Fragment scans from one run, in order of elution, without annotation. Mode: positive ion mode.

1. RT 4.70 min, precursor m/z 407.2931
 Peak m/z        RA
  93.0735        14
 105.0731        16
 107.0891        28
 119.0889        20
 131.0888        17
 133.1054        23
 143.0895        17
 145.1052        31
 147.1191        26
 157.1035        20
 159.1202        26
 161.1357        15
 171.1199        17
 173.1348        18
 175.1525        14
 185.1348        18
 197.1348        25
 199.1519        38
 209.1342        15
 211.1508        22
 213.1660        66
 214.1727        15
 227.1460        18
 237.1700        14
 243.1431        14
 245.1564        23
 253.1961        18
 259.1710        16
 307.2451        22
 325.2537        43
 335.2412        24
 351.2320        14
 353.2491       100
 354.2571        24
 369.2456        18
 371.2619        56

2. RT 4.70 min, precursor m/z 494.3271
 Peak m/z        RA
  81.0750        13
 107.0882        14
 109.1053        24
 133.0689        15
 135.1212        13
 136.0807        18
 149.0994        24
 151.1153        13
 157.0687        12
 161.0644        23
 165.0578        26
 174.0931        12
 182.0858        18
 186.1500        22
 203.0733        14
 245.1572        88
 246.1566        14
 258.1877        87
 259.1928        22
 277.2184        28
 287.1656       100
 288.1746        22
 304.1925        37
 305.1968        14
 312.1981        62
 313.1846        24
 323.1384        13
 330.2094        29
 376.2156        11
 394.2795        16
 395.2615        13
 412.2887        21
 419.2660        12
 430.2994        15
 491.2826        28
 492.2908        15

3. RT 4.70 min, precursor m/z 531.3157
 Peak m/z        RA
  95.0899         4
 107.0876         4
 109.1049         4
 126.0263         4
 131.0751         9
 143.1104        13
 145.1047         6
 157.1055         4
 159.1213         6
 171.1212         4
 199.1511         5
 213.1676         7
 225.1654         4
 227.1818         5
 229.1627         5
 231.1772         4
 249.1880         4
 251.1814        11
 253.1974         8
 255.2130         4
 269.1926        17
 270.1963         6
 271.2083        15
 297.2255        12
 321.2631         4
 361.2899         4
 379.3014        37
 380.3062        13
 397.3116       100
 398.3151        31
 410.2918         8
 415.3232        77
 416.3263        24
 417.3302         4
 463.2899         6
 529.2961         5

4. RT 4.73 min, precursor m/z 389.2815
 Peak m/z        RA
 105.0746        16
 107.0900        19
 109.1068        14
 119.0897        16
 121.1054        18
 131.0898        14
 133.1049        34
 135.1209        21
 143.0892        18
 145.1048        24
 147.1195        23
 157.1058        26
 159.1197        35
 161.1374        16
 171.1200        14
 173.1369        13
 183.1172        13
 185.1366        19
 193.1268        16
 199.1513        27
 211.1530        26
 213.1656        28
 227.1458        29
 229.1618        18
 245.1564        14
 247.1712        18
 259.1715        23
 261.1874        17
 309.2615        13
 317.2269        17
 335.2388        34
 353.2489       100
 354.2549        24
 355.2639        51
 371.2585        66
 372.2604        14

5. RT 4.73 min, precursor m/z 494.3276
 Peak m/z        RA
 133.1051        12
 134.0653        20
 149.0988        16
 157.0708        11
 159.0857        13
 159.1226        12
 161.0637        16
 163.1153        12
 165.0575        16
 174.0936        12
 180.1040        29
 182.0851         9
 204.0684        63
 245.1583        25
 258.1898        36
 284.2044        10
 287.1667        53
 288.1710        15
 304.1911        21
 312.1983       100
 313.1912        31
 314.1876        14
 323.1603        10
 330.2092        66
 331.0831        37
 331.2121        22
 341.1804        14
 355.2677        13
 357.2740        10
 367.1323        17
 376.2134        30
 395.2603        12
 397.2754        21
 412.2869        12
 430.2982         9
 492.3106         9

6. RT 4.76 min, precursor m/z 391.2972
 Peak m/z        RA
  93.0736        11
  95.0908        18
 105.0741        20
 107.0894        26
 119.0895        23
 121.1053        14
 131.0906        11
 133.1054        25
 135.1205        16
 145.1044        30
 147.1204        40
 149.1367        12
 157.1049        12
 159.1208        35
 161.1358        21
 171.1192        11
 173.1353        11
 185.1344        16
 193.1268        20
 199.1519        19
 201.1675        11
 211.1510        18
 213.1666        21
 227.1464        14
 229.1598        11
 245.1568        15
 247.1694        16
 259.1709        14
 261.1876        12
 309.2591        17
 337.2540        28
 353.2501        25
 355.2648       100
 356.2677        19
 371.2598        17
 373.2753        13

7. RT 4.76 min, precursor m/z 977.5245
 Peak m/z        RA
 355.2653        49
 356.2685        13
 373.2760       100
 374.2793        25
 375.2829         3
 391.2869         3
 781.5618         7
 782.5655         4

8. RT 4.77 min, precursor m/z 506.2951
 Peak m/z        RA
 100.0796         3
 118.0892         2
 119.0904         3
 145.1042         3
 147.1196         4
 159.1195         4
 161.1365         2
 173.1372         3
 175.1502         2
 189.1686         2
 199.1527         3
 211.1495         2
 213.1687         5
 241.1973         3
 245.1535         5
 247.1712         2
 259.1707         2
 261.1889         3
 313.2197         3
 319.2430         3
 337.2545         6
 355.2652       100
 356.2684        29
 357.2713         3
 373.2753        26
 374.2787         6
 413.2663        10
 472.3430         3

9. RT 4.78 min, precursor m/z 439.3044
 Peak m/z        RA
  85.0333        50
 103.0794        12
 107.0899         4
 117.0944         4
 123.0480       100
 124.0513        12
 130.0685         4
 131.0738        63
 135.1210         5
 137.0633         3
 144.1055        13
 145.1053         5
 147.1205         3
 149.0639         7
 151.0779         7
 159.1212         4
 163.0800        13
 177.0938         5
 191.1118         5
 229.1601         4
 249.1875        27
 250.1887         5
 277.1820        86
 278.1846        20
 279.1869         3
 295.1962         5
 301.1805         5
 311.1424         4
 315.1658         5
 353.2485         6
 373.2387         7
 379.2123        21
 380.2182         8
 401.2332         3
 419.2428        10
 437.2567         4

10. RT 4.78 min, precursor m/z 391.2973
 Peak m/z        RA
  95.0900        16
 105.0733        12
 107.0894        24
 119.0895        20
 121.1045        16
 131.0884        15
 133.1047        21
 135.1207        18
 145.1050        24
 147.1206        31
 149.1357        11
 157.1056        23
 159.1199        35
 161.1370        22
 171.1201        16
 173.1353        20
 185.1345        19
 187.1499        12
 193.1257        12
 195.1417        12
 197.1351        10
 199.1509        20
 211.1511        14
 213.1687        24
 227.1451        11
 229.1624        10
 247.1702        15
 261.1863        10
 309.2617        11
 319.2432        13
 337.2522        21
 353.2485        23
 355.2651       100
 356.2690        24
 371.2581        19
 373.2740        11

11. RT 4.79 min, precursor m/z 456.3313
 Peak m/z        RA
 103.0801        17
 110.0753         4
 115.0779         2
 117.0948         7
 121.1056         2
 131.0741       100
 132.0777         7
 133.1075         2
 149.0876         2
 149.0995         3
 154.0890         2
 156.0806         3
 157.1062         2
 159.1200         3
 163.1166         3
 175.1354         4
 180.1047         5
 189.1161         3
 228.0502         2
 251.1916         3
 265.1590         3
 303.0505         4
 304.0547         2
 389.2516        40
 454.3269         6

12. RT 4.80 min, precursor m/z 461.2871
 Peak m/z        RA
 389.2528       100
 390.2560        22
 391.2587         3

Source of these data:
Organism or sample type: Mus musculus
Acquired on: impact
Extract: 50% methanol
Material: feces
Health: Chagas disease (infected)
Infection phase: post
Time: day 49 post-infection
Latitude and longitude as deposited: 32.84 N, 117.26 W
Method: LC-MS C18 positive ESI, maXis Impact
Treatment: Trypanosoma cruzi infection (CL+Luc)
Repository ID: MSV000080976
